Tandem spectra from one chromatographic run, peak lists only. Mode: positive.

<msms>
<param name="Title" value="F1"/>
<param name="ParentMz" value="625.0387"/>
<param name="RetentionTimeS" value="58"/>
<mzs>393.9692 413.9769 455.9879 475.9928 477.9876 540.0056 541.0098 558.0161 622.0289 623.0318</mzs>
<intensities>25 16 21 22 44 118 15 37 999 177</intensities>
</msms>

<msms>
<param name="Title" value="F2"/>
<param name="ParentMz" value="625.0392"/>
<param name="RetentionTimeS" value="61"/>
<mzs>393.9704 415.9705 455.9870 475.9947 477.9895 540.0065 541.0098 558.0157 622.0289 623.0319</mzs>
<intensities>30 20 24 25 51 126 19 37 999 178</intensities>
</msms>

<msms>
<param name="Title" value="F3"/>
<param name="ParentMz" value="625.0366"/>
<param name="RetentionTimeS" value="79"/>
<mzs>393.9706 413.9769 415.9728 455.9862 475.9919 477.9899 540.0054 558.0171 622.0285 623.0321</mzs>
<intensities>27 23 18 19 30 39 114 39 999 191</intensities>
</msms>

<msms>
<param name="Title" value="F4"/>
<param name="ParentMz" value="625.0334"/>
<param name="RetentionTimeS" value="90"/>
<mzs>393.9699 413.9763 455.9861 475.9936 477.9895 540.0062 541.0093 558.0165 622.0286 623.0313</mzs>
<intensities>30 17 25 32 51 119 17 38 999 201</intensities>
</msms>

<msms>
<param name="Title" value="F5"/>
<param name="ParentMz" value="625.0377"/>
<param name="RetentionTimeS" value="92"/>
<mzs>393.9700 413.9753 455.9882 475.9953 477.9891 540.0066 541.0103 558.0156 622.0284 623.0324</mzs>
<intensities>32 18 25 28 47 126 16 39 999 192</intensities>
</msms>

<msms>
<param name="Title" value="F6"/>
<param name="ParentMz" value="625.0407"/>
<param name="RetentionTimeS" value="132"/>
<mzs>393.9700 413.9769 455.9875 475.9930 477.9905 540.0052 541.0076 558.0167 622.0284 623.0311</mzs>
<intensities>27 17 21 24 41 105 15 38 999 200</intensities>
</msms>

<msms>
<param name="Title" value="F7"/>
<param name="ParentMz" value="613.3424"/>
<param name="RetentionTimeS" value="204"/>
<mzs>86.0970 147.0773 163.0791 242.1498 355.2337 613.3406</mzs>
<intensities>59 46 61 215 75 999</intensities>
</msms>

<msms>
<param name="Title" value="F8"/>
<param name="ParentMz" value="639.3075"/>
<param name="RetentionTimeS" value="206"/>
<mzs>166.0867 311.1386 312.1448 337.1215 339.1332 452.2181 453.2232 478.1944 619.2720 620.2794</mzs>
<intensities>153 486 154 225 140 999 161 250 189 101</intensities>
</msms>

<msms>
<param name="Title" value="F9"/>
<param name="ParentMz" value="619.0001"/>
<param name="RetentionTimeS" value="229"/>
<mzs>331.9537 351.9596 393.9701 413.9759 415.9730 455.9864 475.9929 477.9898 540.0071 558.0182</mzs>
<intensities>127 62 202 135 126 182 194 343 999 326</intensities>
</msms>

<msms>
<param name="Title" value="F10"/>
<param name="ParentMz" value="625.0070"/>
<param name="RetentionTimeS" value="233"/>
<mzs>393.9687 413.9765 415.9727 455.9863 475.9936 477.9901 540.0063 558.0162 622.0287 623.0318</mzs>
<intensities>28 17 18 23 23 39 130 38 999 174</intensities>
</msms>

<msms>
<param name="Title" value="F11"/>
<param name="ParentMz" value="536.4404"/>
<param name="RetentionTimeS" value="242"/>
<mzs>135.1143 148.0030 394.3059 500.4222 502.2616 518.4371 519.4113 536.4431</mzs>
<intensities>31 200 41 48 61 79 47 999</intensities>
</msms>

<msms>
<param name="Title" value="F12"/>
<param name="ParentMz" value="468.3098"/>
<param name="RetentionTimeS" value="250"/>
<mzs>134.0969 136.1116 159.1174 173.1316 205.1688 321.2173 405.2885 420.2849 466.2993 468.3092</mzs>
<intensities>111 44 57 41 35 35 34 34 59 999</intensities>
</msms>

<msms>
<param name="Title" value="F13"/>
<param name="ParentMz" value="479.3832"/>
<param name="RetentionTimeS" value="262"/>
<mzs>128.1077 337.2504 408.3241 409.3323 425.3526 426.3503 443.3601 444.3614 461.3734 479.3856</mzs>
<intensities>68 66 183 152 422 234 404 225 227 999</intensities>
</msms>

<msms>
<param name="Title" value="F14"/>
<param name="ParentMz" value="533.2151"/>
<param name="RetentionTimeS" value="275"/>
<mzs>142.9379 144.9315 413.2675 414.2809 415.3217 417.2394 418.2407 435.2432 531.3497 533.2105</mzs>
<intensities>999 44 132 53 45 115 64 48 40 230</intensities>
</msms>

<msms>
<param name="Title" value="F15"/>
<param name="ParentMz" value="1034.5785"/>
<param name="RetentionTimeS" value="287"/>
<mzs>355.2639 356.2684 373.2727 374.2759 391.2868 431.2760 432.2824 632.4106 817.5811 839.5720</mzs>
<intensities>425 68 720 130 134 999 428 94 81 71</intensities>
</msms>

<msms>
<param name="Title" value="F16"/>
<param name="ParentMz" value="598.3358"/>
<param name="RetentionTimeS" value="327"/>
<mzs>146.0602 162.0551 163.0586 190.0493 191.0501 208.0599 337.2592 355.2621 556.2642 573.2738</mzs>
<intensities>134 999 70 434 44 521 44 48 56 93</intensities>
</msms>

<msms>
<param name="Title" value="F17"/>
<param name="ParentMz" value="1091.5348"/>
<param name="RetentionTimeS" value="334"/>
<mzs>129.0560 145.0486 445.1260 507.1367 1091.5420</mzs>
<intensities>26 43 23 222 999</intensities>
</msms>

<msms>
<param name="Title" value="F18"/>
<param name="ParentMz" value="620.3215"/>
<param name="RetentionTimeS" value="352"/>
<mzs>331.9545 393.9701 413.9764 415.9700 455.9874 475.9955 477.9896 540.0057 541.0108 558.0192</mzs>
<intensities>112 211 114 123 169 197 367 999 98 320</intensities>
</msms>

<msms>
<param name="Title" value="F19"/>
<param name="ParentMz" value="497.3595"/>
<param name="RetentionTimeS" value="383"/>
<mzs>95.0849 145.0980 163.1429 177.1642 184.0729 189.1581 193.1577 313.2699 495.3088 497.3625</mzs>
<intensities>49 32 39 35 94 66 32 85 999 467</intensities>
</msms>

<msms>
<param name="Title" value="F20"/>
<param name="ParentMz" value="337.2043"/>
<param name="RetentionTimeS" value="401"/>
<mzs>319.1933 320.2012 335.1892 337.2037</mzs>
<intensities>387 43 67 999</intensities>
</msms>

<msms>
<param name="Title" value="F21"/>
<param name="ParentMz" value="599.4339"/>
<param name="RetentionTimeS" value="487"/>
<mzs>319.1929 320.1954 321.1931 337.2043 338.2055 355.2097</mzs>
<intensities>540 155 44 999 200 124</intensities>
</msms>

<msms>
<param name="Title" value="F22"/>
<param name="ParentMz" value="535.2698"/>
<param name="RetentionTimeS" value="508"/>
<mzs>355.0715 435.2471 437.2672 438.2766 449.2572 450.2310 507.2825 509.2908 510.2969 535.2717</mzs>
<intensities>88 56 56 35 40 45 75 55 56 999</intensities>
</msms>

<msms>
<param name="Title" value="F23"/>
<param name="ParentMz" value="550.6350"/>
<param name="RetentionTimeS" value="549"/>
<mzs>184.8877 282.8293 550.6282</mzs>
<intensities>53 40 999</intensities>
</msms>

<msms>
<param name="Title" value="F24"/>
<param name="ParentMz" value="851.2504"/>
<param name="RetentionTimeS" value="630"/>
<mzs>223.0640 281.0485 299.0626 300.0620 355.0698 356.0674 357.0676 359.0296 371.0985 429.0903</mzs>
<intensities>266 141 246 200 999 289 145 241 282 282</intensities>
</msms>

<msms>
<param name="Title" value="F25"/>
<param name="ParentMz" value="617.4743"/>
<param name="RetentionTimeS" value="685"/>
<mzs>413.9851 455.9933 475.9903 477.9875 540.0056 558.0155 559.5175 560.5179 561.5232 615.5776</mzs>
<intensities>47 67 69 69 291 101 999 308 79 50</intensities>
</msms>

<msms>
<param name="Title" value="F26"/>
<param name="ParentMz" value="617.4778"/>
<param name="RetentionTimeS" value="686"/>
<mzs>226.9460 351.9649 455.9917 475.9945 477.9908 540.0027 558.0164 559.5189 560.5267 615.5789</mzs>
<intensities>73 90 161 95 133 402 251 999 284 80</intensities>
</msms>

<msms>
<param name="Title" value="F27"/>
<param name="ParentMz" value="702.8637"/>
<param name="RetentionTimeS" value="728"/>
<mzs>90.9763 158.9637 226.9505 227.9539 228.9552 294.9369 362.9266 430.9146</mzs>
<intensities>74 209 999 38 14 69 161 78</intensities>
</msms>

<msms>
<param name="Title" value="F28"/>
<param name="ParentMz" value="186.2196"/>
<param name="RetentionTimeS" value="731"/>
<mzs>98.9612 100.9563 114.9552 115.9611 116.9510 116.9712 118.9661 126.9668 128.9622 148.9608</mzs>
<intensities>296 137 263 126 119 999 618 697 297 211</intensities>
</msms>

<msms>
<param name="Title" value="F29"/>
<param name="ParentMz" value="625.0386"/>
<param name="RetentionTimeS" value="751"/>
<mzs>393.9697 415.9713 455.9883 475.9938 477.9895 540.0074 541.0115 558.0161 622.0291 623.0322</mzs>
<intensities>21 17 22 26 41 108 17 37 999 195</intensities>
</msms>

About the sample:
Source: Mus musculus
Mass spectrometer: maXis
Latitude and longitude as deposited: 34.15 N, 118.14 W
Material: fecal pellet
Genotype: ChAT-Cre
Extract: 50% methanol
Method: C18 UHPLC maXis positive
Treatment: DREADD stimulation
Time: pre-injection day 1
Study: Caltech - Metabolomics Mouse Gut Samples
